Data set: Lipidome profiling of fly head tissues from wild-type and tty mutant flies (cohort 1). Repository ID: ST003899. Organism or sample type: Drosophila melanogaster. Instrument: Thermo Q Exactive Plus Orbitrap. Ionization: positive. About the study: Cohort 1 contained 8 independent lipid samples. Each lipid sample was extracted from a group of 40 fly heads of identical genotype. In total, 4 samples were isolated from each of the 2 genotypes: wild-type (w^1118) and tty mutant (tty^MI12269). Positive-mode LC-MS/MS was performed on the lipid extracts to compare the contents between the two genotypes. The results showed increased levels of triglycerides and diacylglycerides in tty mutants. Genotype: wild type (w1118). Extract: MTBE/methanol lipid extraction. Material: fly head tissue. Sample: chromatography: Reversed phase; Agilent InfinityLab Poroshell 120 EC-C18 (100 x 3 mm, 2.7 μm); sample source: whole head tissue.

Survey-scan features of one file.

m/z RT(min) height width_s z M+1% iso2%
494.566 12.15 2.5e5 9 1 36 -
303.304 12.15 2.3e5 10 - - -
698.556 12.15 1.9e5 9 - - -
385.331 12.15 1.3e5 17 - - -
393.334 12.15 1.2e5 10 - - -
562.491 12.15 1.2e5 12 - - -
647.476 12.15 1.0e5 7 1 35 -
700.536 12.15 8.8e4 16 - - -
304.308 12.15 8.0e4 7 - - -
324.217 12.15 7.2e4 6 - - -
338.408 12.15 7.1e4 6 - - -
649.660 12.15 7.0e4 9 - - -
331.002 12.15 6.6e4 6 - - -
355.368 12.15 5.5e4 6 - - -
710.460 12.15 5.3e4 6 - - -
541.330 12.16 1.2e5 11 - - -
903.496 12.16 1.1e5 8 - - -
451.426 12.16 1.1e5 11 - - -
389.418 12.16 8.2e4 11 - - -
857.565 12.16 7.9e4 7 - - -
945.580 12.16 7.0e4 11 - - -
442.327 12.16 6.5e4 6 - - -
750.600 12.16 5.2e4 6 - - -
898.492 12.17 1.1e5 10 - - -
713.516 12.17 1.0e5 14 - - -
665.521 12.17 7.7e4 11 - - -
621.974 12.17 7.4e4 3 - - -
357.299 12.17 6.1e4 7 - - -
860.634 12.17 3.1e5 9 1 73 -
756.517 12.17 1.2e5 18 - - -
801.528 12.17 1.1e5 16 - - -
890.575 12.17 9.0e4 12 - - -
680.489 12.17 6.1e4 5 - - -
309.203 12.17 5.6e4 5 - - -
376.297 12.18 5.0e5 11 - - -
745.501 12.18 4.7e5 12 1 28 21
568.357 12.18 3.2e5 8 1 43 -
602.513 12.18 1.7e5 12 - - -
396.395 12.18 1.6e5 6 - - -
355.321 12.18 8.8e4 7 - - -
946.637 12.18 7.4e4 5 - - -
863.546 12.18 7.2e4 17 - - -
409.310 12.18 6.7e4 3 - - -
699.560 12.18 5.6e4 8 - - -
850.251 12.18 5.5e4 10 - - -
901.560 12.18 5.0e4 3 - - -
388.415 12.19 2.8e5 13 - - -
790.523 12.19 2.8e5 13 - - -
904.590 12.19 2.0e5 10 - - -
787.926 12.19 1.9e5 5 - - -
456.405 12.19 1.1e5 13 - - -
708.481 12.19 1.1e5 8 - - -
460.436 12.19 1.1e5 15 - - -
797.517 12.19 9.8e4 15 - - -
902.556 12.19 9.4e4 4 - - -
335.331 12.19 8.4e4 18 - - -
554.441 12.19 7.2e4 4 - - -
325.216 12.19 5.7e4 8 - - -
540.326 12.20 2.8e5 13 - - -
829.541 12.20 1.2e5 14 - - -
836.556 12.20 8.4e4 12 - - -
788.428 12.20 6.8e4 8 - - -
552.497 12.20 5.1e4 4 - - -
301.252 12.20 4.9e4 12 - - -
775.568 12.21 7.5e4 11 - - -
323.322 12.21 7.2e4 7 - - -
397.398 12.21 5.7e4 5 - - -
349.346 12.21 5.1e4 4 - - -
862.542 12.22 3.0e5 12 - - -
811.524 12.22 2.8e5 11 - - -
847.533 12.22 2.2e5 10 - - -
862.520 12.22 1.9e5 9 1 46 -
377.301 12.22 1.6e5 8 - - -
791.526 12.22 1.4e5 13 - - -
329.243 12.22 1.3e5 11 - - -
905.594 12.22 1.2e5 15 - - -
686.474 12.22 8.9e4 7 - - -
378.323 12.22 7.0e4 10 - - -
422.326 12.22 5.2e4 4 - - -
546.285 12.22 5.2e4 4 - - -
831.499 12.23 4.4e5 12 1 50 -
678.497 12.23 3.9e5 14 1 21 -
698.473 12.23 2.3e5 11 1 49 -
662.475 12.23 2.2e5 15 1 43 -
897.489 12.23 2.0e5 9 - - -
746.498 12.23 1.7e5 16 - - -
808.513 12.23 1.5e5 8 - - -
737.479 12.23 1.3e5 11 - - -
588.507 12.23 1.3e5 17 - - -
778.632 12.23 9.3e4 12 - - -
920.566 12.23 7.8e4 5 - - -
338.141 12.23 7.7e4 12 - - -
398.418 12.23 7.4e4 12 - - -
608.484 12.23 7.2e4 7 - - -
322.318 12.23 3.3e5 5 - - -
806.438 12.23 1.4e5 10 2 66 -
880.572 12.23 1.4e5 10 - - -
364.233 12.23 1.2e5 71 - - -
780.671 12.23 1.1e5 9 - - -
417.300 12.23 9.5e4 9 - - -
589.947 12.23 8.6e4 8 - - -
351.362 12.23 8.3e4 37 - - -
960.653 12.23 7.6e4 9 - - -
312.253 12.23 5.1e4 4 - - -
664.491 12.24 4.7e5 13 - - -
488.395 12.24 3.1e5 12 - - -
465.319 12.24 2.5e5 9 - - -
838.507 12.24 1.6e5 12 1 62 -
712.512 12.24 1.6e5 8 - - -
854.538 12.24 1.2e5 11 1 62 -
545.282 12.24 9.4e4 9 - - -
342.308 12.24 8.7e4 21 - - -
862.640 12.24 7.5e4 11 - - -
316.321 12.24 7.3e4 46 - - -
398.363 12.24 6.3e4 12 - - -
474.379 12.24 6.1e4 5 - - -
822.520 12.24 5.9e4 2 - - -
757.521 12.24 5.5e4 22 - - -
310.201 12.24 5.5e4 8 - - -
704.691 12.24 5.4e4 6 - - -
736.476 12.25 2.9e5 12 - - -
607.481 12.25 1.7e5 10 - - -
750.528 12.25 1.2e5 11 - - -
781.675 12.25 9.6e4 6 - - -
879.467 12.25 8.8e4 8 - - -
792.533 12.25 8.3e4 5 - - -
815.545 12.25 7.1e4 11 - - -
376.307 12.25 6.2e4 5 - - -
726.507 12.26 3.0e5 15 1 62 -
865.563 12.26 2.1e5 13 - - -
383.315 12.26 1.8e5 11 - - -
772.522 12.26 1.8e5 3 - - -
842.545 12.26 1.1e5 11 - - -
822.468 12.26 1.0e5 11 - - -
412.415 12.26 6.3e4 6 - - -
807.548 12.26 5.7e4 13 - - -
828.477 12.27 6.5e4 13 - - -
636.450 12.27 5.5e4 4 - - -
744.562 12.28 4.8e5 12 1 55 -
367.357 12.28 2.5e5 18 - - -
473.403 12.28 1.0e5 12 - - -
582.436 12.28 7.3e4 8 - - -
878.966 12.28 6.9e4 8 - - -
556.421 12.28 6.2e4 10 - - -
665.495 12.29 2.3e5 10 - - -
788.525 12.29 2.2e5 12 - - -
384.383 12.29 1.8e5 13 - - -
587.551 12.29 1.6e5 14 - - -
805.937 12.29 1.3e5 9 - - -
433.333 12.29 5.7e4 3 - - -
310.310 12.29 5.6e4 18 - - -
570.337 12.29 5.1e4 9 - - -
587.503 12.30 2.2e5 16 - - -
530.442 12.30 1.5e5 11 - - -
814.542 12.30 1.5e5 6 - - -
774.564 12.30 1.3e5 15 - - -
885.632 12.30 8.2e4 12 - - -
881.557 12.30 7.1e4 4 - - -
646.525 12.30 6.8e4 12 - - -
774.521 12.30 5.8e4 7 - - -
827.526 12.30 5.2e4 8 - - -
447.347 12.30 2.9e5 10 1 34 -
712.490 12.30 1.4e5 17 1 61 -
489.398 12.30 9.6e4 12 - - -
516.426 12.30 8.9e4 20 - - -
368.360 12.30 8.7e4 13 - - -
575.551 12.30 8.4e4 13 - - -
829.570 12.30 8.4e4 4 - - -
358.331 12.30 7.3e4 8 - - -
1011.638 12.30 7.1e4 10 - - -
795.506 12.30 6.0e4 3 - - -
866.566 12.30 5.5e4 7 - - -
441.297 12.31 4.1e5 21 1 30 -
472.400 12.31 3.5e5 13 - - -
744.433 12.31 2.6e5 9 1 50 -
635.447 12.31 2.4e5 12 - - -
460.400 12.31 1.1e5 9 - - -
500.431 12.31 1.0e5 9 - - -
379.357 12.31 8.2e4 24 - - -
324.217 12.31 6.6e4 3 - - -
879.968 12.31 6.1e4 5 - - -
330.300 12.31 6.1e4 4 - - -
544.457 12.32 9.6e4 18 - - -
802.559 12.32 8.4e4 8 - - -
826.522 12.32 7.5e4 5 - - -
477.355 12.32 6.6e4 5 - - -
410.332 12.32 6.4e4 6 - - -
758.570 12.32 6.0e4 3 - - -
555.345 12.32 5.4e4 18 - - -
823.471 12.32 5.1e4 9 - - -
341.305 12.33 3.0e5 19 - - -
766.560 12.33 2.1e5 8 1 42 -
537.488 12.33 1.5e5 20 - - -
588.554 12.33 9.7e4 10 - - -
848.537 12.33 8.5e4 7 - - -
484.400 12.33 7.5e4 6 - - -
723.919 12.33 7.5e4 5 - - -
743.541 12.33 7.2e4 13 - - -
420.405 12.33 7.1e4 9 - - -
384.326 12.33 7.1e4 5 - - -
566.912 12.33 6.9e4 4 - - -
813.495 12.33 6.5e4 7 - - -
422.362 12.33 5.7e4 8 - - -
793.498 12.34 3.2e5 11 1 47 -
724.489 12.34 2.8e5 9 - - -
744.934 12.34 2.5e5 9 1 33 -
808.499 12.34 2.1e5 12 - - -
839.525 12.34 1.0e5 8 - - -
686.387 12.34 1.0e5 8 - - -
772.549 12.34 9.3e4 12 - - -
437.362 12.34 7.4e4 10 - - -
365.341 12.34 5.9e4 4 - - -
743.483 12.35 3.6e5 10 1 43 -
704.397 12.35 3.4e5 13 2 98 -
387.347 12.35 2.4e5 11 - - -
409.329 12.35 1.6e5 8 - - -
425.362 12.35 7.1e4 11 - - -
329.284 12.35 5.1e4 4 - - -
873.489 12.36 1.4e5 10 - - -
817.578 12.36 1.1e5 12 - - -
409.310 12.36 8.6e4 15 - - -
651.508 12.36 1.6e5 11 - - -
619.480 12.36 1.4e5 10 - - -
725.492 12.36 1.3e5 8 - - -
855.569 12.37 4.9e5 10 1 30 -
340.329 12.37 2.4e5 11 - - -
818.544 12.37 1.3e5 9 - - -
777.547 12.37 1.0e5 12 - - -
383.331 12.37 7.2e4 23 - - -
322.186 12.37 4.9e4 12 - - -
772.512 12.38 4.6e5 16 - - -
395.331 12.38 4.3e5 20 - - -
838.521 12.38 2.0e5 8 - - -
642.436 12.38 1.5e5 10 - - -
450.358 12.38 1.5e5 19 - - -
376.378 12.38 1.3e5 8 - - -
800.580 12.38 8.5e4 17 - - -
726.422 12.38 7.8e4 4 - - -
574.433 12.38 6.9e4 11 - - -
793.541 12.38 6.9e4 6 - - -
733.521 12.38 5.6e4 5 - - -
357.300 12.38 5.0e4 4 - - -
797.939 12.39 5.0e5 10 2 82 -
649.491 12.39 3.9e5 11 1 44 -
812.490 12.39 1.0e5 11 - - -
862.599 12.39 8.7e4 7 - - -
686.888 12.39 8.6e4 13 - - -
388.350 12.39 7.7e4 10 - - -
539.487 12.39 7.0e4 10 - - -
809.474 12.39 5.5e4 6 - - -
493.408 12.40 1.6e5 23 - - -
816.574 12.40 1.6e5 12 - - -
776.544 12.40 1.4e5 12 - - -
400.378 12.40 8.3e4 35 - - -
397.368 12.40 8.2e4 20 - - -
522.443 12.40 5.9e4 17 - - -
431.262 12.40 5.6e4 12 - - -
352.306 12.40 5.4e4 3 - - -
574.539 12.40 5.3e4 4 - - -
309.315 12.40 5.3e4 5 - - -
817.542 12.41 5.4e5 12 - - -
421.322 12.41 4.7e5 19 - - -
798.943 12.41 2.3e5 11 - - -
573.430 12.41 1.6e5 9 - - -
613.470 12.41 1.2e5 9 1 47 -
432.405 12.41 1.2e5 12 - - -
764.498 12.41 1.1e5 6 - - -
602.858 12.41 1.1e5 15 - - -
874.492 12.41 9.6e4 9 - - -
653.463 12.41 8.9e4 10 - - -
936.653 12.41 8.4e4 10 - - -
379.318 12.41 8.2e4 8 - - -
402.228 12.41 6.6e4 9 - - -
922.637 12.41 6.6e4 7 - - -
643.440 12.41 6.3e4 8 - - -
547.520 12.41 5.2e4 7 - - -
752.523 12.42 3.2e5 9 1 35 -
840.559 12.42 2.7e5 11 - - -
773.515 12.42 2.3e5 14 - - -
690.552 12.42 1.9e5 10 1 46 -
847.603 12.42 1.6e5 8 1 59 -
538.483 12.42 1.6e5 12 - - -
554.342 12.42 1.3e5 25 - - -
359.352 12.42 1.3e5 10 - - -
622.444 12.42 1.1e5 15 - - -
618.486 12.42 8.1e4 15 - - -
477.369 12.42 7.8e4 8 - - -
457.271 12.42 6.0e4 15 - - -
363.227 12.42 1.0e5 10 - - -
830.575 12.42 9.3e4 9 - - -
524.408 12.42 7.2e4 10 - - -
343.320 12.42 7.1e4 9 - - -
589.948 12.42 6.9e4 14 - - -
395.352 12.42 6.8e4 11 - - -
326.342 12.43 9.0e4 13 - - -
726.528 12.43 5.6e4 9 - - -
490.462 12.43 5.2e4 8 - - -
732.518 12.44 1.2e5 15 - - -
634.389 12.44 1.2e5 11 - - -
864.536 12.44 1.1e5 15 - - -
381.373 12.44 1.0e5 11 - - -
521.440 12.45 3.3e5 18 - - -
478.368 12.45 2.5e5 11 - - -
799.444 12.45 8.4e4 11 - - -
353.174 12.45 8.0e4 33 - - -
435.315 12.45 7.1e4 11 - - -
500.467 12.45 5.2e4 10 - - -
579.293 12.46 1.1e5 8 - - -
437.345 12.46 6.3e4 11 - - -
306.264 12.46 6.2e4 17 - - -
391.299 12.46 5.6e4 5 - - -
688.491 12.47 2.8e5 14 1 39 -
906.606 12.47 2.5e5 12 1 53 -
430.389 12.47 2.2e5 16 - - -
578.513 12.47 1.7e5 14 - - -
633.888 12.47 1.5e5 6 - - -
841.563 12.47 1.2e5 16 - - -
640.587 12.47 9.7e4 13 - - -
900.507 12.47 9.3e4 10 - - -
887.611 12.47 8.9e4 11 - - -
745.941 12.47 8.7e4 3 - - -
859.580 12.47 8.3e4 11 1 59 -
422.326 12.47 7.3e4 20 - - -
715.922 12.47 7.2e4 4 - - -
901.345 12.47 6.6e4 9 - - -
919.375 12.47 6.4e4 5 - - -
865.540 12.47 6.4e4 6 - - -
365.378 12.47 6.3e4 8 - - -
778.559 12.48 1.6e5 6 1 55 -
823.533 12.48 1.5e5 11 - - -
834.622 12.48 1.4e5 8 - - -
848.637 12.48 9.7e4 10 1 62 -
834.594 12.48 7.9e4 11 - - -
963.672 12.48 6.5e4 6 - - -
324.217 12.48 5.5e4 4 - - -
444.441 12.48 5.3e4 10 - - -
759.537 12.49 1.0e5 11 - - -
486.452 12.49 8.4e4 13 - - -
892.590 12.49 6.6e4 10 - - -
652.515 12.49 2.1e5 7 1 37 -
352.357 12.49 1.9e5 9 - - -
899.504 12.49 1.6e5 12 - - -
564.507 12.49 1.1e5 12 - - -
792.538 12.49 1.0e5 17 - - -
791.544 12.49 8.6e4 7 - - -
361.184 12.49 7.5e4 42 - - -
464.292 12.49 7.1e4 5 - - -
696.400 12.50 5.1e5 13 - - -
736.435 12.50 4.2e5 10 1 37 -
767.552 12.50 1.9e5 10 - - -
671.529 12.50 1.8e5 11 - - -
785.476 12.50 1.2e5 8 - - -
686.182 12.50 1.0e5 11 - - -
442.425 12.50 8.8e4 21 - - -
477.369 12.50 5.1e4 9 - - -
770.502 12.51 2.8e5 12 - - -
758.533 12.51 1.6e5 17 - - -
508.472 12.51 1.0e5 4 - - -
763.520 12.52 2.6e5 10 - - -
624.882 12.52 7.4e4 5 - - -
670.525 12.53 4.5e5 10 - - -
840.523 12.53 1.1e5 8 - - -
616.478 12.53 1.0e5 17 - - -
756.560 12.53 1.0e5 8 - - -
798.527 12.53 8.3e4 15 1 58 -
368.264 12.53 7.7e4 43 - - -
736.937 12.54 3.2e5 10 2 49 -
563.503 12.54 2.8e5 14 - - -
742.561 12.54 2.7e5 10 - - -
758.580 12.54 1.5e5 8 - - -
416.410 12.54 1.5e5 12 - - -
395.388 12.54 1.3e5 24 - - -
363.228 12.54 1.1e5 26 - - -
379.393 12.54 9.0e4 14 - - -
337.273 12.54 7.9e4 13 - - -
918.371 12.54 7.5e4 11 - - -
823.604 12.54 7.1e4 8 - - -
415.357 12.54 6.5e4 8 - - -
411.383 12.54 5.2e4 3 - - -
696.902 12.55 3.8e5 10 2 47 -
752.543 12.55 1.8e5 10 1 39 -
499.419 12.55 1.6e5 11 - - -
526.447 12.55 7.5e4 10 - - -
569.541 12.55 6.5e4 4 - - -
399.178 12.55 6.3e4 6 - - -
473.439 12.55 6.0e4 10 - - -
365.341 12.55 5.4e4 10 - - -
843.557 12.55 3.0e5 16 - - -
626.215 12.55 2.4e5 10 1 47 35
731.532 12.55 2.4e5 10 - - -
785.531 12.55 1.5e5 7 - - -
962.669 12.55 9.0e4 13 - - -
526.483 12.55 8.3e4 12 - - -
705.906 12.55 6.6e4 5 - - -
760.591 12.56 4.0e5 11 - - -
715.510 12.56 1.1e5 18 - - -
388.378 12.56 9.7e4 11 - - -
887.648 12.56 8.5e4 13 - - -
384.383 12.56 6.2e4 11 - - -
462.431 12.57 5.7e4 8 - - -
